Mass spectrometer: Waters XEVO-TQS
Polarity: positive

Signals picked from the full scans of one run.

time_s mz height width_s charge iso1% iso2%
459 534.716 6.4e6 6 - - -
459 534.651 6.4e6 6 - - -
459 534.844 6.1e6 4 - - -
460 740.163 6.7e6 4 - - -
469 578.060 1.2e7 4 - - -
469 578.252 1.2e7 5 - - -
469 578.380 1.2e7 5 - - -
469 578.508 1.2e7 5 - - -
469 578.316 1.1e7 5 - - -
469 578.444 1.0e7 5 - - -
469 578.124 1.0e7 5 - - -
469 577.996 9.9e6 5 - - -
469 578.700 9.7e6 4 - - -
469 578.188 9.0e6 6 - - -
469 577.868 8.7e6 4 - - -
469 578.636 8.3e6 5 - - -
469 578.572 8.1e6 5 - - -
469 577.932 8.1e6 5 - - -
469 212.325 7.3e6 13 - - -
469 578.764 6.5e6 4 - - -
469 578.956 6.3e6 4 - - -
472 148.799 7.1e6 29 - - -
472 183.252 6.6e6 88 - - -
473 453.339 5.9e7 7 - - -
473 453.403 5.9e7 7 - - -
473 453.083 5.6e7 7 - - -
473 453.147 5.6e7 7 - - -
473 453.019 5.2e7 6 - - -
473 453.467 5.1e7 8 - - -
473 453.275 5.1e7 8 - - -
473 453.211 5.0e7 8 - - -
473 453.531 4.8e7 7 - - -
473 452.955 4.6e7 9 - - -
473 453.595 4.2e7 8 - - -
473 452.891 4.1e7 8 - - -
473 453.659 3.7e7 8 - - -
473 452.827 3.3e7 8 - - -
473 453.723 3.1e7 7 - - -
473 453.787 2.4e7 6 - - -
473 453.851 2.4e7 8 - - -
473 453.915 2.1e7 7 - - -
473 453.979 1.8e7 7 - - -
473 454.107 1.6e7 9 - - -
473 454.171 1.6e7 8 - - -
473 454.364 1.6e7 7 - - -
473 454.299 1.5e7 8 - - -
473 454.043 1.5e7 9 - - -
473 454.235 1.5e7 6 - - -
473 454.427 1.5e7 7 - - -
473 454.492 1.4e7 9 - - -
473 454.620 1.3e7 7 - - -
473 475.172 9.9e6 7 - - -
473 474.980 8.0e6 9 - - -
473 454.748 7.9e6 7 - - -
473 475.620 6.5e6 6 - - -
473 454.812 6.5e6 7 - - -
474 452.763 1.7e7 6 - - -
474 454.556 1.4e7 7 - - -
474 454.684 1.1e7 6 - - -
474 475.300 9.7e6 8 - - -
474 475.108 9.4e6 7 - - -
474 475.236 9.3e6 8 - - -
474 475.428 9.0e6 9 - - -
474 475.364 9.0e6 7 - - -
474 475.492 8.5e6 8 - - -
474 475.044 8.3e6 8 - - -
474 475.556 7.7e6 10 - - -
474 474.916 6.5e6 9 - - -
476 212.069 6.4e6 19 - - -
478 622.363 1.5e7 5 - - -
478 622.236 1.5e7 5 - - -
478 622.300 1.5e7 5 - - -
478 622.492 1.4e7 5 - - -
478 622.556 1.3e7 5 - - -
478 621.979 1.2e7 4 - - -
478 622.171 1.1e7 5 - - -
478 622.428 1.1e7 5 - - -
478 622.107 1.1e7 5 - - -
478 622.043 1.1e7 5 - - -
478 622.620 9.8e6 5 - - -
478 622.684 9.6e6 4 - - -
478 621.915 9.2e6 6 - - -
478 622.748 8.4e6 4 - - -
478 621.851 7.2e6 5 - - -
486 666.219 2.1e7 4 - - -
486 666.155 1.5e7 5 - - -
486 666.283 1.5e7 5 - - -
486 666.539 1.4e7 5 - - -
486 666.475 1.4e7 5 - - -
486 666.347 1.3e7 5 - - -
486 665.963 9.8e6 4 - - -
486 665.899 9.8e6 5 - - -
486 666.923 7.3e6 5 - - -
486 666.795 7.0e6 9 - - -
486 226.670 6.8e6 38 - - -
487 226.221 1.7e7 5 - - -
487 226.157 1.7e7 6 - - -
487 226.029 1.6e7 5 - - -
487 225.965 1.6e7 5 - - -
487 666.027 1.5e7 5 - - -
487 225.901 1.5e7 8 - - -
487 226.349 1.5e7 6 - - -
487 225.773 1.5e7 5 - - -
487 225.709 1.4e7 5 - - -
487 226.413 1.4e7 5 - - -
487 225.837 1.3e7 6 - - -
487 226.477 1.3e7 5 - - -
487 666.091 1.3e7 4 - - -
487 666.411 1.2e7 6 - - -
487 666.603 1.2e7 6 - - -
487 666.667 9.0e6 6 - - -
487 226.542 8.5e6 6 - - -
487 226.606 7.0e6 10 - - -
487 667.115 7.0e6 4 - - -
487 667.243 6.2e6 4 - - -
488 226.285 1.8e7 5 - - -
488 226.093 1.7e7 6 - - -
488 225.645 9.3e6 6 - - -
491 111.015 6.5e6 18 - - -
491 111.207 6.5e6 13 - - -
493 278.666 6.2e6 45 - - -
494 710.393 8.3e6 5 - - -
494 710.201 8.3e6 4 - - -
494 710.522 8.1e6 8 - - -
494 710.457 7.4e6 6 - - -
494 710.586 7.3e6 6 - - -
494 710.330 7.1e6 4 - - -
494 710.650 6.9e6 5 - - -
494 710.073 6.8e6 5 - - -
494 710.265 6.4e6 4 - - -
496 224.620 1.1e7 56 - - -
496 224.749 9.8e6 64 - - -
497 183.124 6.2e6 131 - - -
501 296.787 1.3e7 62 - - -
502 225.069 1.2e7 60 - - -
502 225.261 9.5e6 43 - - -
502 223.916 8.5e6 54 - - -
502 298.260 6.6e6 66 - - -
503 224.684 1.0e7 46 - - -
503 224.108 7.8e6 62 - - -
503 223.852 7.6e6 70 - - -
505 280.907 7.5e6 88 - - -
506 130.292 1.2e7 25 - - -
506 296.851 1.2e7 62 - - -
506 223.468 1.1e7 72 - - -
506 224.044 8.2e6 70 - - -
506 128.370 6.6e6 25 - - -
507 223.148 3.1e7 70 - - -
507 222.635 2.3e7 75 - - -
507 223.404 2.0e7 76 - - -
507 224.877 1.2e7 34 - - -
507 222.507 1.2e7 54 - - -
507 223.788 9.0e6 46 - - -
507 280.843 6.8e6 91 - - -
508 222.571 1.8e7 66 - - -
509 222.763 2.7e7 73 - - -
509 129.843 1.3e7 19 - - -
509 225.389 8.4e6 44 - - -
509 224.300 7.9e6 68 - - -
510 130.035 1.4e7 18 - - -
510 129.971 1.1e7 24 - - -
510 129.779 1.1e7 21 - - -
510 224.364 7.4e6 77 - - -
511 222.699 2.4e7 76 - - -
511 130.163 1.4e7 18 - - -
511 129.907 1.3e7 21 - - -
511 130.227 1.2e7 24 - - -
511 225.133 1.1e7 60 - - -
511 129.715 1.0e7 19 - - -
511 224.172 7.7e6 75 - - -
512 297.107 1.4e7 63 - - -
512 297.043 1.4e7 71 - - -
512 297.427 1.2e7 40 - - -
512 297.363 1.2e7 58 - - -
512 130.356 1.2e7 21 - - -
512 225.197 1.0e7 55 - - -
512 223.980 8.4e6 69 - - -
512 224.556 7.0e6 85 - - -
512 297.748 6.7e6 49 - - -
512 299.092 6.6e6 86 - - -
512 298.900 6.4e6 81 - - -
512 224.492 6.1e6 64 - - -
513 297.171 1.4e7 64 - - -
513 296.595 1.0e7 54 - - -
513 130.420 9.5e6 21 - - -
513 129.651 8.3e6 23 - - -
514 296.915 1.5e7 59 - - -
514 296.723 1.4e7 65 - - -
514 130.099 1.2e7 23 - - -
514 298.964 7.1e6 89 - - -
514 297.555 7.1e6 70 - - -
514 130.484 7.1e6 22 - - -
514 299.284 6.9e6 55 - - -
514 323.937 6.2e6 35 - - -
515 224.941 1.0e7 52 - - -
515 224.813 1.0e7 60 - - -
515 225.325 8.4e6 62 - - -
515 223.596 7.3e6 67 - - -
515 297.684 7.3e6 39 - - -
515 281.355 7.3e6 95 - - -
